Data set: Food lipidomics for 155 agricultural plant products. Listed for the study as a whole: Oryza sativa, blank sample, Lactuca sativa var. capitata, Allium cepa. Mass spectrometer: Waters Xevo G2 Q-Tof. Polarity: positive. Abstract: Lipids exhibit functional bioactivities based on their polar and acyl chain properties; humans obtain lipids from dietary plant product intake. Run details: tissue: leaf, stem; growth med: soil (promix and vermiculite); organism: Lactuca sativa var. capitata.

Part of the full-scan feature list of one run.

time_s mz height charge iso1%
409 691.509 4.7e2 - -
409 778.539 3.2e2 - -
409 886.706 3.2e2 - -
409 1054.850 1.0e3 - -
409 701.666 3.5e2 - -
410 715.509 6.2e2 - -
410 886.741 5.3e2 - -
410 896.706 3.2e2 - -
410 580.553 3.1e2 - -
410 544.537 3.1e2 - -
410 207.158 3.0e2 - -
410 857.536 8.0e2 - -
410 190.956 7.7e2 - -
410 781.557 6.3e2 - -
410 900.717 3.9e2 - -
410 575.507 3.2e2 - -
410 553.443 1.4e3 - -
410 409.383 6.6e2 - -
410 886.728 6.2e2 - -
410 780.535 5.6e2 - -
410 537.455 3.0e2 - -
410 1447.966 6.0e2 - -
410 392.289 5.6e2 - -
410 1008.805 4.8e2 - -
410 1078.856 4.6e2 - -
410 429.366 3.5e2 - -
411 893.541 1.4e3 1 60
411 844.610 7.7e2 - -
411 1467.972 5.8e2 - -
411 895.561 5.3e2 - -
411 760.591 4.5e2 - -
411 453.465 3.9e2 - -
411 716.511 3.9e2 - -
411 637.590 3.7e2 - -
411 902.507 2.9e2 - -
411 1034.819 1.4e3 - -
411 712.492 9.6e2 - -
411 900.535 8.1e2 2 121
411 873.720 7.3e2 - -
411 700.648 5.7e2 - -
411 857.528 5.1e2 - -
411 783.554 3.8e2 - -
411 425.374 3.8e2 - -
411 648.629 3.7e2 - -
411 552.534 1.4e3 - -
411 782.571 1.0e3 - -
411 907.265 8.8e2 - -
411 660.618 8.6e2 - -
411 781.565 4.3e2 - -
411 183.147 3.1e2 - -
412 391.284 1.4e3 - -
412 1462.992 1.2e3 - -
412 681.608 9.7e2 1 57
412 894.528 8.6e2 - -
412 908.258 8.5e2 1 48
412 149.932 8.1e2 - -
412 900.999 7.3e2 - -
412 907.251 5.0e2 - -
412 661.631 4.0e2 - -
412 887.571 3.6e2 - -
412 747.599 3.5e2 - -
412 552.426 6.5e2 - -
412 786.601 3.8e2 - -
412 566.560 3.8e2 - -
412 756.576 3.1e2 - -
412 906.274 6.0e2 - -
412 812.669 4.3e2 - -
412 1449.000 3.1e2 - -
412 900.756 3.1e2 - -
412 715.502 3.0e2 - -
413 1462.970 8.4e2 - -
413 892.538 6.3e2 - -
413 848.732 6.1e2 - -
413 169.132 5.8e2 - -
413 970.537 5.5e2 - -
413 971.523 3.6e2 - -
413 903.554 3.5e2 - -
413 682.644 3.3e2 - -
413 902.036 1.1e3 - -
413 871.695 1.1e3 - -
413 1466.988 7.1e2 - -
413 972.529 6.3e2 1 60
413 485.773 5.4e2 - -
413 850.736 4.6e2 - -
413 781.539 3.4e2 - -
413 279.160 3.1e2 - -
414 486.762 6.8e2 - -
414 296.255 6.2e2 - -
414 487.270 5.6e2 - -
414 849.746 5.5e2 - -
414 575.562 4.6e2 - -
414 630.592 3.5e2 - -
415 296.258 1.0e3 - -
415 1011.861 7.0e2 - -
415 722.692 6.5e2 1 62
415 486.264 5.3e2 - -
415 688.480 5.1e2 - -
415 885.560 5.1e2 - -
415 552.513 5.0e2 - -
415 903.533 4.7e2 - -
415 971.540 4.6e2 - -
415 906.789 3.7e2 - -
415 922.711 3.5e2 - -
415 976.815 3.5e2 - -
415 905.777 3.4e2 - -
415 899.731 1.3e3 - -
415 886.699 3.1e2 - -
415 785.585 3.0e2 - -
416 537.439 6.0e2 - -
416 629.582 5.3e2 - -
416 1468.011 4.5e2 1 43
416 873.708 4.5e2 - -
416 748.630 4.4e2 - -
416 874.742 4.2e2 - -
416 1469.937 3.4e2 - -
416 392.293 3.1e2 - -
416 902.535 1.1e3 - -
416 582.587 1.1e3 1 21
416 170.128 9.3e2 - -
416 1464.017 8.6e2 - -
416 1052.906 5.9e2 - -
416 782.579 5.8e2 - -
416 923.774 4.8e2 - -
416 868.674 4.1e2 - -
416 565.570 3.8e2 - -
417 780.561 9.0e2 - -
417 552.531 8.7e2 - -
417 716.524 8.2e2 - -
417 888.730 6.7e2 1 36
417 519.521 6.5e2 - -
417 1052.871 5.9e2 - -
417 569.431 3.3e2 - -
417 563.578 1.3e3 - -
417 872.710 1.1e3 - -
417 565.554 6.1e2 - -
417 715.500 6.0e2 - -
417 783.568 6.0e2 - -
417 759.555 4.4e2 - -
417 767.634 3.7e2 - -
417 894.512 3.7e2 - -
417 904.538 3.7e2 - -
417 554.433 3.6e2 - -
417 139.126 3.2e2 - -
417 747.612 1.0e3 - -
417 549.522 5.7e2 - -
417 520.522 3.7e2 - -
417 831.724 3.7e2 - -
417 1060.854 3.4e2 - -
417 638.590 3.2e2 - -
417 425.385 3.1e2 - -
417 595.481 8.6e2 - -
417 875.754 5.7e2 - -
417 690.495 5.3e2 - -
417 757.547 4.4e2 - -
417 167.033 3.8e2 - -
417 425.376 3.4e2 - -
417 697.475 3.0e2 - -
418 519.511 8.4e2 - -
418 552.433 7.0e2 - -
418 598.605 5.3e2 - -
418 1011.831 5.2e2 - -
418 563.538 8.6e2 - -
418 629.595 3.2e2 - -
418 190.955 6.7e2 - -
418 749.588 6.2e2 - -
418 887.749 5.7e2 - -
418 695.456 4.9e2 - -
418 568.420 4.6e2 - -
418 582.476 3.7e2 - -
418 1026.846 3.0e2 - -
418 1447.956 5.2e2 - -
418 550.418 4.9e2 - -
418 888.695 4.2e2 - -
418 760.584 4.1e2 - -
418 596.478 4.0e2 - -
418 975.828 3.9e2 - -
418 710.476 3.5e2 - -
418 171.132 3.2e2 - -
419 681.620 5.8e2 - -
419 781.556 4.9e2 - -
419 129.101 3.9e2 - -
419 691.497 3.6e2 - -
419 553.435 9.1e2 - -
419 847.295 5.6e2 - -
419 900.722 4.2e2 - -
419 607.601 3.0e2 - -
419 190.959 9.3e2 - -
419 873.717 5.7e2 - -
419 551.424 5.4e2 - -
419 188.954 5.1e2 - -
419 429.376 3.9e2 - -
419 809.725 3.2e2 - -
420 147.931 8.9e2 - -
420 749.618 7.6e2 - -
420 846.290 5.3e2 - -
420 1467.978 3.5e2 - -
420 566.550 3.0e2 - -
420 149.933 8.1e2 - -
420 549.531 3.9e2 - -
420 445.362 3.3e2 - -
420 1010.859 1.2e3 1 85
420 171.151 6.0e2 - -
420 780.563 5.5e2 - -
420 1054.900 3.7e2 - -
420 147.934 7.4e2 - -
420 763.690 6.1e2 - -
420 899.752 6.0e2 - -
420 760.571 5.6e2 - -
421 768.707 1.3e3 - -
421 149.020 7.6e2 - -
421 338.342 6.0e2 - -
421 847.307 4.4e2 - -
421 764.720 3.4e2 - -
421 897.047 3.3e2 - -
421 747.611 7.7e2 - -
421 188.960 7.2e2 - -
421 749.639 7.1e2 - -
421 190.961 6.6e2 - -
421 900.781 4.7e2 - -
421 688.484 4.0e2 - -
421 1052.866 3.3e2 - -
421 906.522 3.0e2 - -
421 894.532 1.2e3 - -
421 552.425 5.4e2 - -
421 920.538 3.7e2 - -
421 728.624 3.5e2 - -
422 856.524 1.3e3 - -
422 756.549 8.6e2 - -
422 808.547 4.9e2 - -
422 579.590 4.1e2 - -
422 392.293 3.5e2 - -
422 872.736 3.0e2 - -
422 750.687 3.0e2 - -
422 561.554 1.1e3 - -
422 757.561 7.2e2 - -
422 638.603 4.3e2 - -
422 183.152 3.2e2 - -
423 1466.957 1.1e3 - -
423 578.580 5.9e2 - -
423 562.567 4.9e2 - -
423 727.635 4.8e2 - -
423 792.714 3.9e2 - -
423 578.603 3.5e2 - -
423 537.439 1.3e3 1 17
423 899.727 9.1e2 - -
423 864.708 8.7e2 - -
423 712.487 8.7e2 - -
423 637.613 7.1e2 - -
423 690.489 6.0e2 - -
423 865.701 5.1e2 - -
423 654.651 3.3e2 - -
423 655.638 3.0e2 - -
424 758.576 1.3e3 - -
424 713.515 5.5e2 - -
424 672.628 5.2e2 - -
424 167.035 3.8e2 - -
424 871.714 3.8e2 - -
424 338.349 3.3e2 - -
424 901.771 2.9e2 - -
425 1010.824 1.1e3 1 72
425 900.757 7.8e2 - -
425 716.519 6.9e2 - -
425 906.733 4.2e2 - -
425 786.573 3.3e2 - -
425 710.458 3.2e2 - -
425 536.553 3.1e2 - -
425 818.586 3.1e2 - -
425 1449.979 3.1e2 - -
425 888.773 1.5e3 1 68
425 1468.002 6.7e2 - -
425 884.701 5.9e2 - -
425 868.699 5.8e2 - -
425 942.759 3.3e2 - -
426 882.705 9.2e2 - -
426 818.621 8.6e2 - -
426 611.599 4.8e2 - -
426 917.035 4.5e2 - -
426 543.491 4.2e2 - -
426 171.146 3.4e2 - -
426 217.193 3.0e2 - -
427 576.573 1.5e3 - -
427 699.590 1.2e3 - -
427 826.670 9.5e2 1 30
427 928.736 9.1e2 - -
427 237.114 6.6e2 - -
427 659.491 6.0e2 - -
427 759.567 5.1e2 - -
427 895.553 4.2e2 - -
427 896.714 3.3e2 - -
427 840.692 1.5e3 1 58
427 535.501 5.8e2 - -
427 149.022 4.6e2 - -
427 650.646 4.0e2 - -
427 695.470 3.9e2 - -
427 1441.992 3.6e2 - -
428 713.485 6.4e2 - -
428 603.582 4.9e2 - -
428 908.524 4.9e2 - -
428 397.381 4.4e2 - -
428 870.648 3.7e2 - -
428 585.530 3.6e2 - -
428 575.500 3.4e2 - -
429 714.506 1.2e3 - -
429 896.693 1.2e3 1 20
429 911.653 6.9e2 - -
429 170.131 6.6e2 - -
429 1020.829 6.5e2 - -
429 190.961 6.0e2 - -
429 597.488 4.4e2 - -
429 915.048 4.0e2 - -
430 1006.812 1.3e3 - -
430 712.493 8.1e2 - -
430 1468.042 7.6e2 - -
430 946.764 5.5e2 - -
430 1469.005 3.8e2 - -
430 177.159 3.1e2 - -
431 918.757 1.2e3 - -
431 806.737 6.9e2 - -
431 786.588 4.2e2 - -
431 551.422 4.0e2 - -
431 758.563 1.3e3 - -
431 941.639 5.1e2 - -
432 901.026 1.3e3 2 146
432 609.621 9.2e2 - -
432 852.709 8.8e2 - -
432 749.605 8.4e2 - -
432 920.768 4.8e2 - -
432 1440.972 3.9e2 - -
433 576.568 6.7e2 - -
433 298.275 6.3e2 - -
433 580.469 5.7e2 - -
433 698.652 5.2e2 - -
433 691.506 3.8e2 - -
433 897.542 3.2e2 - -
434 688.490 8.1e2 - -
434 609.610 6.2e2 - -
434 870.715 5.1e2 - -
434 338.339 3.9e2 - -
434 537.439 1.4e3 - -
434 878.736 1.2e3 - -
434 621.595 3.7e2 - -
434 509.526 3.4e2 - -
434 1451.000 3.0e2 - -
435 534.407 6.2e2 - -
435 698.676 6.2e2 - -
435 808.558 4.1e2 - -
435 782.533 3.3e2 - -
435 443.358 3.1e2 - -
435 736.685 4.5e2 - -
435 784.557 4.1e2 - -
435 697.474 3.9e2 - -
436 840.711 1.3e3 1 63
436 914.771 8.7e2 - -
436 1468.004 7.6e2 - -
436 782.551 6.8e2 - -
436 916.543 5.7e2 2 55
436 599.581 5.0e2 - -
436 167.032 4.4e2 - -
436 190.956 4.3e2 - -
436 690.494 8.4e2 - -
436 898.722 5.5e2 - -
436 1039.864 5.4e2 - -
436 872.695 4.0e2 - -
436 651.410 3.6e2 - -
437 892.530 1.4e3 - -
437 690.519 8.3e2 - -
437 870.696 6.9e2 - -
437 982.281 6.7e2 - -
437 981.295 6.4e2 - -
437 908.529 5.4e2 - -
437 915.556 4.7e2 - -
437 535.505 4.2e2 - -
437 786.614 3.9e2 - -
437 597.480 3.7e2 - -
437 538.449 3.5e2 - -
437 543.491 8.9e2 - -
437 1465.990 8.4e2 - -
437 914.787 6.2e2 - -
437 915.540 6.1e2 2 66
437 716.519 5.4e2 - -
437 759.570 5.4e2 - -
437 780.537 3.8e2 - -
437 862.642 3.5e2 - -
437 896.543 3.1e2 - -
438 714.503 1.1e3 - -
438 565.545 1.0e3 - -
438 916.033 7.2e2 - -
438 782.577 7.2e2 - -
438 712.477 7.1e2 - -
438 841.727 5.8e2 - -
438 983.278 5.4e2 - -
438 199.171 4.3e2 - -
438 695.471 3.6e2 - -
438 1081.903 3.5e2 - -
438 907.529 5.2e2 - -
438 608.605 4.9e2 - -
438 691.534 3.6e2 - -
438 1447.981 3.4e2 - -
439 889.538 1.5e3 2 76
439 981.277 6.3e2 - -
